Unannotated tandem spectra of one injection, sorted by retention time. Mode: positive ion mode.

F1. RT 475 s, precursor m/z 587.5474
Ion m/z   Abund
===================
587.5472  100
519.2558  42
520.2595  11
585.4477  8
521.2614  6
186.9751  5
172.9581  5
176.0437  4
90.9464   3
585.5251  3
474.3030  2
104.9650  2
184.8714  2
268.9837  2
209.9225  2
214.9493  2
123.0902  2
158.9444  2
418.2437  2
240.9466  2
184.9553  1
284.9754  1

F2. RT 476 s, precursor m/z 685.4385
Ion m/z   Abund
===================
685.4378  100
519.2599  1
172.9587  1
683.4377  1
104.9658  1
520.2607  1
228.9631  1

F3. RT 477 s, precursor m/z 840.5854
Ion m/z   Abund
===================
840.5807  100
825.8193  54
826.0721  53
826.3234  35
825.5696  30
826.5662  15
837.0720  10
836.8257  9
837.5829  9
826.8298  9
838.0677  9
782.2941  8
687.4424  7
641.4374  7
837.3466  7
827.0726  7
612.4211  6
435.2768  6
797.2941  5
796.7904  5
838.5658  5
493.3232  5

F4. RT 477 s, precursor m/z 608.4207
Ion m/z   Abund
===================
608.4205  100
172.9583  21
186.9762  18
104.9648  13
176.0439  8
228.9659  6
254.9705  6
605.5310  6
605.4062  5
240.9508  5
175.0120  4
162.0290  4
323.1524  4
184.8757  4
606.5423  4
606.4797  4
156.9631  4
132.9642  4
606.4183  4

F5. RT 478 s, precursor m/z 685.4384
Ion m/z   Abund
===================
685.4379  100
519.2575  1
683.4347  1
254.9657  1
104.9649  1

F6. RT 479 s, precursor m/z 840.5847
Ion m/z   Abund
===================
840.5822  100
825.8256  58
826.0709  50
826.3234  38
826.5701  29
825.5707  23
826.8239  15
837.5736  12
837.0820  11
837.3344  11
836.8292  10
687.4351  9
554.3787  7
838.0678  7
796.8008  7
837.8378  7
641.4337  6
838.3480  6
838.5670  6
797.0642  5
827.0804  5
496.3143  5

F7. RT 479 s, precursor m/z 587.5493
Ion m/z   Abund
===================
587.5470  100
519.2584  48
520.2621  12
585.4550  7
104.9640  5
176.0451  5
186.9759  4
585.5336  3
172.9581  3
214.9541  3
521.2731  2
158.9456  2
437.1862  2
254.9662  1

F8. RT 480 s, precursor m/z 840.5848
Ion m/z   Abund
===================
840.5844  100
826.0719  52
825.8225  50
825.5687  32
826.3240  25
826.5715  16
837.8207  7
687.4442  7
837.0798  7
686.4393  7
796.8005  7
796.5484  6
435.2827  6
837.5889  6
157.0982  6
380.2427  6
641.9376  5
837.3369  5
801.5437  5
838.0620  5
838.3206  5
782.7968  5

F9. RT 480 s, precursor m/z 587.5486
Ion m/z   Abund
===================
587.5480  100
519.2580  51
520.2603  21
585.4514  14
104.9628  8
172.9593  7
186.9784  6
585.5357  5
175.0129  2
521.2632  2
176.0463  2
200.9328  2
90.9436   2
176.9921  2
209.0621  2

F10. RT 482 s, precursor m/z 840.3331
Ion m/z   Abund
===================
840.3323  100
825.8240  48
826.0698  44
825.5719  32
826.3210  24
686.4434  16
826.5804  13
837.3300  12
837.0794  11
837.5730  10
836.8283  10
837.8065  8
254.9668  7
797.0558  7
826.8201  6
786.5399  6
838.8113  6
687.4384  5
837.4643  5
796.8073  5
836.5815  5
496.3180  4

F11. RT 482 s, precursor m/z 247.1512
Ion m/z   Abund
===================
124.0612  100
148.0650  21
107.0324  17
165.0908  9
125.0658  5
104.9645  5

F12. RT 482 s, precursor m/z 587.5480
Ion m/z   Abund
===================
587.5477  100
519.2579  46
520.2619  14
585.4520  9
104.9636  8
172.9589  6
176.0470  4
186.9779  3
521.2648  3
585.5248  2
137.0327  2
209.9278  2
514.4550  2
90.9456   2
122.9584  2
217.0695  2
158.9417  2
162.9293  2
318.9865  2
286.9814  2

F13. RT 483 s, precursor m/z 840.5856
Ion m/z   Abund
===================
840.5820  100
825.8249  64
826.0740  59
826.3254  36
825.5743  30
826.5731  16
837.0832  16
836.8250  10
687.4479  9
837.8179  8
838.0676  7
836.5672  6
838.3324  6
782.5446  6
826.8330  6
837.5709  6
838.5582  6
493.3257  5
435.2754  5
532.0237  5
837.1907  5
532.6833  5

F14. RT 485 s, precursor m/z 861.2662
Ion m/z   Abund
===================
861.2634  100
840.5840  28
840.8357  26
825.8256  21
841.5826  19
840.3322  15
826.3193  14
841.0911  14
826.0751  12
842.2500  12
841.9181  10
794.5836  9
840.0882  8
825.5668  6
795.5826  6
842.5886  6
554.3740  6
826.5759  5
841.3292  5
389.2431  3
496.3292  3
797.0625  3

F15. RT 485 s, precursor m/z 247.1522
Ion m/z   Abund
===================
124.0612  100
148.0632  19
107.0338  13
165.0895  5
189.0908  4
83.0273   4
149.0652  4

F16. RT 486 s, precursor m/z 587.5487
Ion m/z   Abund
===================
587.5481  100
519.2595  43
585.4509  16
520.2615  15
186.9744  6
104.9651  4
175.0123  4
585.5123  3
158.9422  3
172.9594  3
584.3103  3
90.9469   2
123.0923  2
176.0462  2
184.8663  2
585.3876  2
134.9766  2
529.3573  2

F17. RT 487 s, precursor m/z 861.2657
Ion m/z   Abund
===================
861.2648  100
840.5865  34
840.3337  27
826.0656  22
840.8345  22
825.8285  18
841.9227  17
841.0832  16
826.5749  15
842.2534  14
841.5818  12
825.5779  11
826.3235  8
840.0720  7
826.8256  6
842.9219  5
842.5900  5
841.3331  5
795.5646  4
438.2838  4
496.8224  4
226.9348  4

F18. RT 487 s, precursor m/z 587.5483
Ion m/z   Abund
===================
587.5490  100
519.2598  42
585.4473  19
520.2637  15
104.9642  8
172.9588  5
176.0429  5
186.9739  4
176.9928  3
585.5243  3
214.9483  3
521.2565  2
254.9706  2
437.1904  2
162.0265  2

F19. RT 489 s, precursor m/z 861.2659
Ion m/z   Abund
===================
861.2656  100
840.5836  30
840.8363  24
840.3392  22
826.0748  14
825.5761  12
826.3209  11
841.9173  11
841.5889  11
825.8250  10
842.2478  8
841.0818  7
840.0795  6
794.5889  5
826.5807  5
841.3383  5
842.5836  4
254.9686  4
826.8291  3
186.9778  2
827.0644  2
525.3529  2

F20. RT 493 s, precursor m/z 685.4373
Ion m/z   Abund
===================
685.4370  100
683.4216  1

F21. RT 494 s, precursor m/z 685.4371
Ion m/z   Abund
===================
685.4369  100

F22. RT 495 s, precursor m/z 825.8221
Ion m/z   Abund
===================
825.8221  100
686.4398  82
687.4432  23
685.4369  20
165.0920  8
688.4457  5
525.3498  5
782.5393  4
493.3180  4
823.5661  4
822.5959  3
158.1309  3
782.7957  3
795.5532  3
493.6544  3
670.4562  3
159.1367  3
782.0426  3
496.3240  3
438.2837  3
811.8144  3
811.0622  3

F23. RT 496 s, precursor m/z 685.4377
Ion m/z   Abund
===================
685.4372  100

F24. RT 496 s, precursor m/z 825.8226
Ion m/z   Abund
===================
686.4391  100
825.8206  75
687.4441  29
685.4367  22
688.4495  9
493.6533  4
415.9315  4
822.3220  4
782.8012  3
473.9798  3
782.5402  3
186.1033  3

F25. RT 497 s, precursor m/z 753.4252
Ion m/z   Abund
===================
685.4370  100
686.4412  45
687.4417  12
88.0814   8

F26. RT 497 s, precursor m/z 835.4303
Ion m/z   Abund
===================
685.4373  100
686.4409  47
687.4441  12

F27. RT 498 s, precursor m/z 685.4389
Ion m/z   Abund
===================
685.4389  100

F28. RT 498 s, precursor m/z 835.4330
Ion m/z   Abund
===================
685.4382  100
686.4418  45
687.4449  11

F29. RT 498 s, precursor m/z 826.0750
Ion m/z   Abund
===================
686.4420  100
826.0733  70
687.4435  31
685.4380  18
688.4482  8
571.0466  4
158.1306  3
512.6711  3
822.5663  3
493.3262  3

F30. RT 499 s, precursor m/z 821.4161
Ion m/z   Abund
===================
685.4395  100
686.4413  41
687.4472  14
158.1319  11

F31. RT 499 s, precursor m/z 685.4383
Ion m/z   Abund
===================
685.4377  100

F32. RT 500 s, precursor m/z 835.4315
Ion m/z   Abund
===================
685.4371  100
686.4407  47
687.4457  11

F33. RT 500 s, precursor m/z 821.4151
Ion m/z   Abund
===================
685.4385  100
686.4421  46
687.4443  9
158.1316  9

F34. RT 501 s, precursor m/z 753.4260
Ion m/z   Abund
===================
685.4373  100
686.4416  47
687.4444  12
88.0815   10

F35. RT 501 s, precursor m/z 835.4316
Ion m/z   Abund
===================
685.4376  100
686.4411  43
687.4429  11

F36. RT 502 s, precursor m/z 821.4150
Ion m/z   Abund
===================
685.4375  100
686.4412  45
687.4472  12
158.1315  9

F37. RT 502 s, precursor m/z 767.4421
Ion m/z   Abund
===================
685.4377  100
686.4392  47
102.0992  24
687.4426  10

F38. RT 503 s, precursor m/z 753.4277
Ion m/z   Abund
===================
685.4382  100
686.4425  53
687.4454  13
88.0818   11

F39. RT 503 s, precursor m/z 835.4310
Ion m/z   Abund
===================
685.4381  100
686.4415  50
687.4447  11

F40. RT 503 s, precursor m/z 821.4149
Ion m/z   Abund
===================
685.4376  100
686.4415  47
687.4453  14
158.1320  7

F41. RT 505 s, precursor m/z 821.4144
Ion m/z   Abund
===================
685.4372  100
686.4403  46
687.4438  12
158.1314  6

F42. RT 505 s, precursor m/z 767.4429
Ion m/z   Abund
===================
685.4368  100
686.4402  47
102.0991  24
687.4450  13

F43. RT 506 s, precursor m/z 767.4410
Ion m/z   Abund
===================
685.4370  100
686.4394  51
102.0991  24
687.4427  12

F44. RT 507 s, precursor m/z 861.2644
Ion m/z   Abund
===================
861.2643  100
840.5820  17
840.8298  15
840.3298  15
685.4402  11
825.8151  9
826.0726  8
840.0760  7
841.0848  7
826.3237  6
686.4402  6
826.5720  5
825.5655  4
641.4311  3
826.8234  3
525.3477  3
389.2467  2
841.5715  2
496.8282  2
496.3320  2
663.4397  2
215.1290  2

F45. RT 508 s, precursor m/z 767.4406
Ion m/z   Abund
===================
685.4355  100
686.4388  51
102.0989  24
687.4388  13

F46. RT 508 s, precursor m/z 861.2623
Ion m/z   Abund
===================
861.2619  100
840.3306  14
840.5834  14
840.8278  13
841.0849  8
826.0690  8
825.8326  7
685.4327  7
826.3212  6
825.5660  4
409.2598  4
496.3224  4
686.4351  3
826.5732  3
351.2159  3
467.3043  3
841.3294  3
554.3628  3
826.8149  2
641.9305  2
525.8438  2
854.5782  2

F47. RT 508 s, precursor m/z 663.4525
Ion m/z   Abund
===================
495.2610  100
551.3245  58
439.1981  39
607.3849  31
496.2646  31
552.3294  30
608.3977  18
383.1321  15
663.4548  13
440.2018  10
661.3511  7
497.2722  5
327.0667  4
441.2061  4
172.9573  4
553.3376  3
311.2901  3

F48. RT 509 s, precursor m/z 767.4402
Ion m/z   Abund
===================
685.4366  100
686.4393  45
102.0989  28
687.4418  12

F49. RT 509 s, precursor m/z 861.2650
Ion m/z   Abund
===================
861.2631  100
840.5825  17
685.4368  16
840.3318  13
840.8306  12
825.8252  9
841.0820  8
826.0660  7
686.4462  7
825.5726  6
826.5737  6
841.3348  6
826.3203  5
496.8283  5
525.3541  4
841.5875  3
583.8971  3
389.2401  3
583.3933  3
157.0774  3
859.2335  3
467.2993  3

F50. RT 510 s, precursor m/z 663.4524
Ion m/z   Abund
===================
495.2595  100
551.3232  47
439.1937  36
496.2656  34
552.3265  24
607.3928  21
440.1995  15
608.3928  11
383.1309  8
663.4517  7
553.3346  6
661.3542  6
661.5376  5
181.0637  5
497.2650  4
327.0690  4
609.3938  4
519.2572  4

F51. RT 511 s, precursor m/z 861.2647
Ion m/z   Abund
===================
861.2644  100
840.5850  26
840.3308  18
840.8351  17
825.8179  11
826.0752  10
841.3323  8
841.0803  7
685.4353  7
826.3371  6
825.5699  6
409.2587  5
840.0765  4
380.2352  3
841.5903  3
117.0638  3
826.5703  3
215.1278  3
797.0399  3
447.2843  2
525.3421  2
795.5523  2

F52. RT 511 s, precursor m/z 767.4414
Ion m/z   Abund
===================
685.4356  100
686.4396  40
102.0995  26
687.4410  10
101.0415  6
104.9638  4

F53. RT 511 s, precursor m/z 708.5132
Ion m/z   Abund
===================
551.3275  100
495.2614  99
607.3906  69
496.2643  45
663.4523  38
552.3286  37
608.3951  25
664.4616  21
439.2024  16
609.3940  11
497.2673  9
440.1984  7
553.3306  7
665.4634  7
383.1390  5
705.3859  5
240.9507  5
559.5149  5
176.9946  4
186.9769  4
706.5446  4
104.9656  4

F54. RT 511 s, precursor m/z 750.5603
Ion m/z   Abund
===================
685.4357  100
686.4391  32
88.0816   14
687.4423  5

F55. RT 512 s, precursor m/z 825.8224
Ion m/z   Abund
===================
825.8234  100
686.4406  74
687.4432  23
685.4351  11
782.2824  6
551.3604  6
823.5546  5
822.0524  5
688.4483  5
782.5513  5
158.1309  4
165.0930  4
467.3014  4
409.7666  4
822.9107  4
474.3075  4
525.3525  4
758.0123  4
670.9517  3
493.3259  3
554.3716  3
172.9611  3

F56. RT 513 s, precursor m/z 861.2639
Ion m/z   Abund
===================
861.2639  100
840.5851  22
840.8347  20
825.8209  16
840.3312  13
841.0900  13
826.0718  11
825.5746  10
826.3229  6
685.4418  5
840.0733  5
841.3320  4
841.5919  4
554.3729  4
496.3271  4
612.4142  3
853.5864  3
438.2881  3
859.0960  3
525.8496  3
554.8745  3
826.5765  3

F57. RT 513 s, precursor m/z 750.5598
Ion m/z   Abund
===================
685.4365  100
686.4402  30
88.0820   15
687.4463  7
519.2645  5

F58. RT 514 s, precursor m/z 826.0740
Ion m/z   Abund
===================
826.0721  100
686.4401  35
687.4413  14
685.4346  8
493.6543  6
699.4735  6
454.9624  6
782.5412  5
409.2591  5
782.7903  5
641.4364  5
435.2750  5
822.8240  5
554.3755  4
728.5077  4
807.7990  4
165.0902  4
532.0147  4
583.3967  4
186.1032  4
822.9160  4
641.9389  4

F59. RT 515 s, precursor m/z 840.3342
Ion m/z   Abund
===================
840.3329  100
825.8223  35
686.4429  30
826.0714  30
825.5744  25
826.3292  23
687.4459  16
826.5804  13
826.8246  9
838.3229  8
685.4376  8
512.6744  7
837.0715  6
838.0665  6
796.5508  5
838.5630  5
836.8217  5
796.8054  5
797.0444  4
438.2873  4
583.8885  4
641.4307  4

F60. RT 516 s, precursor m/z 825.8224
Ion m/z   Abund
===================
825.8229  100
686.4432  40
687.4399  11
782.3022  6
685.4329  6
493.6554  5
473.9768  5
670.9594  5
699.4741  5
822.3240  5
532.0258  5
474.3116  4
729.4994  4
612.9174  4
525.3515  4
779.5424  4
808.0496  4
699.9715  4
782.0480  4
254.9683  4
454.9626  3
822.2298  3

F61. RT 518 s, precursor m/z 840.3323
Ion m/z   Abund
===================
840.3306  100
826.0710  39
825.8179  33
826.3265  25
686.4376  22
825.5681  18
826.5682  17
797.0502  10
687.4471  8
826.8240  6
685.4354  6
838.5589  6
816.5623  5
172.9583  5
836.5836  5
796.7973  5
838.8180  5
641.4387  5
176.0447  5
532.3554  5
837.5727  4
837.8173  4

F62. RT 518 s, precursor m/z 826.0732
Ion m/z   Abund
===================
826.0733  100
686.4399  33
687.4445  15
685.4349  7
474.3080  6
467.3057  6
435.2827  5
612.4039  5
782.5567  5
811.3282  5
811.5593  5
240.9529  4
473.9803  4
186.1041  4
254.9685  4
641.4420  4
512.6715  4
612.9111  4
513.0034  4
493.6552  4
447.2862  4
728.4941  3

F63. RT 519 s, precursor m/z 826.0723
Ion m/z   Abund
===================
826.0731  100
686.4419  32
512.6698  9
811.5695  8
612.4155  8
822.5735  7
687.4459  6
728.5002  6
728.9979  5
493.3282  5
811.8082  4
699.4753  4
782.0259  4
700.4808  4
552.0383  4
822.8956  4
438.2847  4
782.5436  4
685.4302  4
796.8005  4
811.3060  4
812.3077  4

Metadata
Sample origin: Paenibacillus
Mass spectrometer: impact HD
Study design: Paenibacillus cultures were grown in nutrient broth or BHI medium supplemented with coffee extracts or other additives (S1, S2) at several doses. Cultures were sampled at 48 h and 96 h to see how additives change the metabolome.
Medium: Nutrient Broth
Material: bacterial culture extract
Treatment: coffee extract
Time: 48 h
Title: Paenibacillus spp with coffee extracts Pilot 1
